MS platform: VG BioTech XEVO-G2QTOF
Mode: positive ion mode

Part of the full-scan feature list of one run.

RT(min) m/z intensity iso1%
7.82 141.985 1.4e2 -
7.82 293.207 1.2e2 -
7.86 275.196 1.4e2 -
7.86 407.292 2.8e2 -
7.86 182.964 1.3e2 -
7.87 281.250 1.7e2 -
7.87 269.206 2.1e2 -
7.88 293.215 2.1e2 -
7.88 90.510 1.4e2 -
7.88 318.302 6.0e2 -
7.88 195.992 2.0e2 -
7.88 133.064 1.3e2 -
7.89 267.173 7.2e2 -
7.89 470.262 2.4e2 -
7.89 184.991 2.1e2 -
7.89 269.211 1.4e2 -
7.89 433.243 7.5e2 -
7.89 415.227 3.4e2 -
7.89 251.140 1.7e2 -
7.89 147.078 1.3e2 -
7.89 116.069 1.3e2 -
7.90 110.020 2.9e2 -
7.90 142.124 2.8e2 -
7.90 130.050 2.1e2 -
7.90 465.319 1.7e2 -
7.90 149.929 1.6e2 -
7.90 141.984 1.4e2 -
7.90 91.503 1.4e2 -
7.90 102.034 1.8e2 -
7.90 190.956 1.3e2 -
7.90 451.236 3.5e2 44
7.90 131.533 1.5e2 -
7.91 525.217 4.9e2 -
7.91 94.044 1.4e2 -
7.91 470.255 1.4e2 -
7.91 199.173 1.3e2 -
7.91 504.297 2.2e2 -
7.92 283.244 3.2e2 -
7.92 139.986 2.8e2 -
7.92 487.266 1.4e2 -
7.92 90.506 4.1e2 -
7.92 517.346 2.5e2 -
7.92 327.197 2.1e2 -
7.92 283.607 1.9e2 -
7.93 184.985 4.0e2 -
7.93 148.061 2.0e2 -
7.94 275.629 3.5e2 42
7.94 279.148 2.4e2 -
7.94 988.607 1.5e2 -
7.96 123.080 8.9e2 9
7.96 275.610 8.2e2 -
7.96 500.226 6.9e2 -
7.96 297.123 6.1e2 -
7.96 958.540 5.1e2 -
7.96 963.505 5.0e2 -
7.96 418.246 4.3e2 -
7.96 490.253 3.6e2 -
7.96 924.535 3.2e2 -
7.96 155.084 2.7e2 -
7.96 514.319 2.4e2 -
7.96 276.608 2.3e2 -
7.96 266.618 2.2e2 -
7.96 274.601 2.0e2 -
8.00 417.240 8.8e2 -
8.00 982.513 2.9e2 -
8.00 1003.583 2.2e2 41
8.00 399.229 2.0e2 -
8.00 407.294 1.9e2 -
8.00 157.099 1.3e2 -
8.02 437.266 2.5e2 -
8.04 195.993 1.4e2 -
8.04 483.333 1.3e2 -
8.04 112.520 1.9e2 -
8.04 130.967 1.3e2 -
8.04 140.996 1.3e2 -
8.05 465.322 3.8e2 -
8.05 158.963 3.4e2 -
8.05 435.245 1.8e2 -
8.05 148.057 1.5e2 -
8.05 500.337 1.4e2 -
8.05 147.076 1.8e2 -
8.06 525.376 1.8e2 -
8.06 465.313 2.3e2 48
8.06 295.222 1.9e2 -
8.06 447.314 1.6e2 -
8.06 186.976 1.5e2 -
8.06 281.245 1.9e2 -
8.06 131.531 1.7e2 -
8.06 521.291 1.6e2 -
8.07 133.060 2.2e2 -
8.07 113.016 2.2e2 -
8.07 109.520 1.3e2 -
8.08 186.983 2.0e2 -
8.08 213.185 1.8e2 -
8.08 514.308 1.4e2 -
8.08 148.060 1.5e2 -
8.08 147.932 1.5e2 -
8.08 469.250 1.3e2 -
8.08 435.248 3.2e2 -
8.08 158.001 1.4e2 -
